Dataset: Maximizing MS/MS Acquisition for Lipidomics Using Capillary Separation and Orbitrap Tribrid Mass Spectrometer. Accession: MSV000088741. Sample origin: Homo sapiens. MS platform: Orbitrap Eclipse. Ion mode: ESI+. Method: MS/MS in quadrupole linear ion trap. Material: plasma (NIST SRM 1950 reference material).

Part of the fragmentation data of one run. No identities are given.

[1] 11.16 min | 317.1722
299.0551	25
271.2081	24
258.1060	18
257.1390	20
217.1770	54
216.0570	42
123.0770	18
102.0490	26
86.1170	32
85.0030	100

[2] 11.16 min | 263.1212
245.1010	14
221.0560	100
217.0590	8
175.0611	8
165.0181	33
164.0130	40
162.9971	25
123.1090	8
81.0400	10
56.9530	12

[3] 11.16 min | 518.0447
427.2800	10
284.9550	10
240.0600	15
239.1380	13
226.0200	10
225.1111	14
222.0891	11
202.0590	13
123.0921	13
61.9241	100

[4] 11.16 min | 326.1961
308.1640	18
266.1390	19
224.1401	21
194.0860	49
183.0670	54
121.0121	47
117.1341	32
71.0470	24
58.9580	100
56.9921	63

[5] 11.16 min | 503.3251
467.4750	100
414.9540	43
409.1530	42
299.0550	49
184.0380	27
166.9750	24
149.0660	21
123.0580	40
121.0630	32
86.0360	63

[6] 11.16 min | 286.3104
268.1941	2
200.9760	100
173.0410	4
171.0260	3
143.0320	4
135.0150	17
112.0890	6
86.0490	3
84.0421	3
68.9960	2

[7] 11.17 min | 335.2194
317.2420	24
241.0461	76
202.0090	12
171.1651	18
148.9720	23
123.0490	28
121.1300	100
102.0480	13
83.9980	12
56.9760	11

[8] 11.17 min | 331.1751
271.0910	10
229.1080	7
176.9730	10
175.0590	12
121.0720	6
108.0140	29
98.9830	100
90.9581	9
81.0770	8
54.9901	7

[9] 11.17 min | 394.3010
377.1630	12
349.8961	11
338.0050	100
336.6800	22
322.3130	11
202.0120	14
123.0260	11
102.0431	12
83.0690	14
56.9810	14

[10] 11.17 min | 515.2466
469.1591	59
421.0820	67
385.0361	27
317.0171	51
311.2170	27
224.8871	24
197.1571	24
123.1080	52
120.9990	100
100.0770	33

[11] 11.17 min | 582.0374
564.3101	100
464.1590	56
452.8461	73
450.1430	45
363.7470	56
263.2301	47
182.1890	48
128.0350	46
123.0510	57
105.0210	44

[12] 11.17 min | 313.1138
227.1021	27
203.0210	59
186.9990	32
149.0120	100
139.1270	56
121.1120	38
92.0710	39
91.0910	57
81.0340	29
55.0160	39

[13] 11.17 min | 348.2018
202.0990	52
184.0700	16
171.1581	100
159.0201	23
148.0570	19
144.9890	19
143.1040	42
133.0650	40
123.1570	33
99.0630	31

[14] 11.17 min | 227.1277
227.1290	59
123.0630	6
121.0260	6
109.0800	5
107.0350	5
83.0920	47
73.0240	20
68.9591	4
56.9530	7
54.9950	100

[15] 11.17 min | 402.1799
300.0591	35
296.0261	90
240.0531	73
239.0910	56
226.0780	100
225.0220	94
222.0600	59
221.0290	41
148.9740	28
99.0760	68

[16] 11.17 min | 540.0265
504.1441	64
440.5051	65
301.1780	77
300.8350	80
300.2010	72
222.9790	100
202.0581	90
123.0491	71
107.9251	64
80.9620	78

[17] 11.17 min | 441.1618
423.1911	7
353.2561	5
352.1240	43
349.0721	6
184.1241	8
133.0651	6
123.0500	20
119.0711	4
102.0880	6
99.0050	100

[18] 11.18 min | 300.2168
282.0691	92
216.0611	26
202.0611	25
166.0400	11
142.9901	24
123.1580	72
102.1140	21
86.0900	100
81.0630	22
56.9190	27

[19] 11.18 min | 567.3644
567.3591	100
526.3700	10
485.6890	3
485.2320	20
426.0171	3
284.3540	5
283.9770	4
202.0760	8
185.0721	2
123.0010	4

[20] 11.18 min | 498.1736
453.2531	100
452.1551	22
450.6790	10
424.0500	13
285.1160	15
216.0521	11
202.1120	15
184.0740	7
123.0910	15
102.1411	7

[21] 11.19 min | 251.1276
233.0421	12
191.1680	7
152.8190	6
149.0511	23
123.1251	6
119.9650	6
99.0530	26
95.0451	11
59.0711	100
56.8981	12

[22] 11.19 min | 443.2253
355.0041	13
298.9920	19
239.0661	100
221.1510	67
166.9921	20
149.0350	22
132.9710	19
123.0591	10
90.9270	8
73.0630	10

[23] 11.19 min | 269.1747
251.0970	5
109.0930	4
98.9861	100
97.0880	5
85.0710	4
81.0160	6
70.9941	4
68.9931	6
56.9590	13
54.9481	31

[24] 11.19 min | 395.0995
377.0570	22
335.1350	16
231.0571	100
225.0330	13
207.2180	12
202.0831	17
184.0410	17
164.9960	52
123.0600	22
120.9621	20

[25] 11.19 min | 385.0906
301.0420	30
241.0991	37
239.0760	23
226.9830	100
226.0030	22
224.9930	52
223.0511	28
221.0881	31
148.9600	27
72.9690	21

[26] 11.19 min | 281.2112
267.0690	100
264.8130	50
165.0211	60
163.0390	48
135.0221	38
133.0490	41
117.0610	85
91.1090	45
73.0891	62
56.9580	43

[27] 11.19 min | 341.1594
326.0330	17
283.0220	10
178.0291	14
176.9830	17
123.1180	11
99.0100	13
91.0711	18
85.0930	100
73.0560	23
59.9330	9

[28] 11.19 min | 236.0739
219.0231	100
180.0970	32
179.0750	12
140.9521	47
105.0350	10
104.1200	8
95.0161	39
57.9561	9
56.9891	29
55.9420	5

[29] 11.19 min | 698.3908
598.2960	29
369.1620	48
299.0780	72
295.0640	76
239.0361	100
225.0240	87
221.0571	75
167.0000	22
149.0431	32
102.0751	50

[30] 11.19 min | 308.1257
272.0581	19
158.9821	30
133.0381	20
123.0710	20
121.9540	28
121.0570	29
115.0990	29
101.0770	100
98.9590	24
58.9810	34

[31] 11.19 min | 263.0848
245.0510	27
235.1160	12
221.0311	100
205.1000	12
203.1771	14
164.9171	39
163.9850	41
162.9070	17
109.0310	11
80.9810	15

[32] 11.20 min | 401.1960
386.0901	8
383.3680	7
271.9061	6
135.0411	7
123.0360	17
119.0691	100
105.0721	72
100.9990	7
83.1001	11
81.0690	7

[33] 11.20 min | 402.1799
387.1461	73
298.1190	54
297.1280	53
240.9770	63
228.0660	51
225.9971	55
222.0490	68
149.0890	100
122.9940	64
71.1051	79

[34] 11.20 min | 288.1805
271.1560	22
215.0910	82
202.9991	27
202.0691	13
165.0390	22
159.0440	100
147.0371	23
73.9450	19
68.9900	14
56.9610	26

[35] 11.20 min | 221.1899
193.1410	5
179.1611	8
165.0121	9
161.1950	7
137.1210	8
104.9570	5
95.0070	10
91.0100	100
72.9611	96
56.9921	4

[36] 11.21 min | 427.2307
203.0941	100
202.1930	3
185.1330	25
139.0981	28
133.0820	4
121.1240	12
97.0790	3
81.0291	3
71.0400	14
56.9501	9

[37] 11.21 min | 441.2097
423.1911	5
352.1030	42
202.0290	3
184.2111	4
140.0261	3
133.0331	3
123.0700	9
102.0920	3
99.0331	100
84.0501	3

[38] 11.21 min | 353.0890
335.2770	14
293.1171	8
190.9580	8
189.0381	100
177.0210	8
164.9980	37
122.9570	12
100.0230	11
98.9550	43
57.0121	10

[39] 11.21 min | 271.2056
229.0180	43
215.1051	30
197.0881	35
168.9851	39
158.9640	100
142.0410	79
130.1111	41
123.1070	34
88.0741	56
56.9581	86

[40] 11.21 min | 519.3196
483.3480	50
419.2380	32
299.0140	38
241.1201	8
221.0970	11
148.9990	9
136.0040	20
123.1480	18
102.0260	100
61.9370	9

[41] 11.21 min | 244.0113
225.9920	16
215.9250	17
159.9151	39
112.0201	14
103.0021	9
102.0311	9
84.8990	15
83.0820	100
73.0421	26
55.0061	81

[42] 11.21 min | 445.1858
358.9351	100
340.9821	17
204.0670	20
203.0450	30
185.1501	10
167.0230	17
148.9570	26
133.1160	15
91.0590	23
72.9680	28

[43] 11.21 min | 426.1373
348.9650	27
302.2370	46
285.1851	20
270.9490	64
229.0360	100
202.0980	25
184.1940	27
123.1520	34
102.1031	37
101.0500	50

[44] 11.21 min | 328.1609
239.0430	100
225.0690	38
220.9850	83
216.1211	9
202.0690	16
184.1720	13
123.0611	20
98.9720	24
91.0920	11
85.0320	22

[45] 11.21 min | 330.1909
240.9800	24
222.9910	22
201.9470	22
148.9100	51
123.0890	77
114.9530	58
98.9680	43
91.0840	100
85.0251	50
80.9930	25

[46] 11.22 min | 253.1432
225.0190	37
197.0910	100
179.1391	93
151.0440	26
141.0330	64
123.0140	40
108.9650	25
98.9930	60
95.1060	30
57.0391	70

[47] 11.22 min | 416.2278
416.2310	20
345.9630	3
216.1380	13
202.1750	8
136.0130	2
135.0221	2
123.1540	6
120.0090	62
119.0790	100
90.9690	3

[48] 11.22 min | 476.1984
372.2731	49
334.7360	46
301.0640	32
297.0391	35
284.1890	30
227.8921	30
227.0991	36
202.1020	100
149.0080	31
123.1200	66

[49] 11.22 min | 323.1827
305.1451	81
265.1561	33
223.0611	33
187.0461	41
163.0550	38
135.0611	33
123.0360	52
109.0440	41
99.0510	100
83.0601	34

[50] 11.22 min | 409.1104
391.1860	17
351.0331	22
349.1311	19
302.2580	17
271.0700	73
244.9601	27
229.0300	100
202.1430	32
124.9780	16
123.0720	27

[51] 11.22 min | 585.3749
485.0750	29
385.4400	21
371.2031	60
324.0390	26
284.1040	46
216.1040	100
202.0870	77
183.9730	39
123.0471	59
102.0210	64

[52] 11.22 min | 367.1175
349.0991	6
307.2600	6
243.9901	41
225.9590	20
203.0100	100
165.0230	6
123.0370	6
85.0111	6
59.0180	9
56.9020	6

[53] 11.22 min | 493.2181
476.1450	41
376.3390	39
203.0961	47
202.1501	89
134.9510	54
132.9601	57
123.0150	88
119.9550	44
119.0151	100
102.0881	85

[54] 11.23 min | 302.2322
213.1900	20
202.1050	12
123.0721	21
113.0450	9
102.1251	41
99.0080	100
85.1040	8
80.9800	8
67.0280	8
54.8930	15

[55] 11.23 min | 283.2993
142.0260	100
119.1150	2
88.0841	38
54.9800	10

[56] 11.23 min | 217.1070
203.2000	2
201.1400	1
191.1140	1
161.1270	1
159.0290	1
140.9061	31
124.9670	1
105.0281	14
94.9810	100
77.0210	20

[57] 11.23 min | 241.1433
223.0981	83
213.0620	63
121.0700	59
109.0950	79
97.0890	77
95.0881	51
83.1191	90
81.0490	65
69.0390	100
57.0191	85

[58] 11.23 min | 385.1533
301.1040	25
298.9951	23
241.0780	38
239.1040	24
227.0051	100
225.9790	26
225.0450	64
223.0530	45
166.9790	26
149.0070	32

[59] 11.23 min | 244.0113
227.2640	41
217.1821	33
204.0310	41
189.0390	32
162.9711	100
160.9170	49
145.0890	63
99.0840	56
84.0630	75
54.9810	58

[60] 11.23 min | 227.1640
209.1050	4
123.1090	4
121.0270	4
95.0630	3
83.0360	46
80.9950	3
73.0070	19
69.0330	4
56.9950	5
55.0041	100
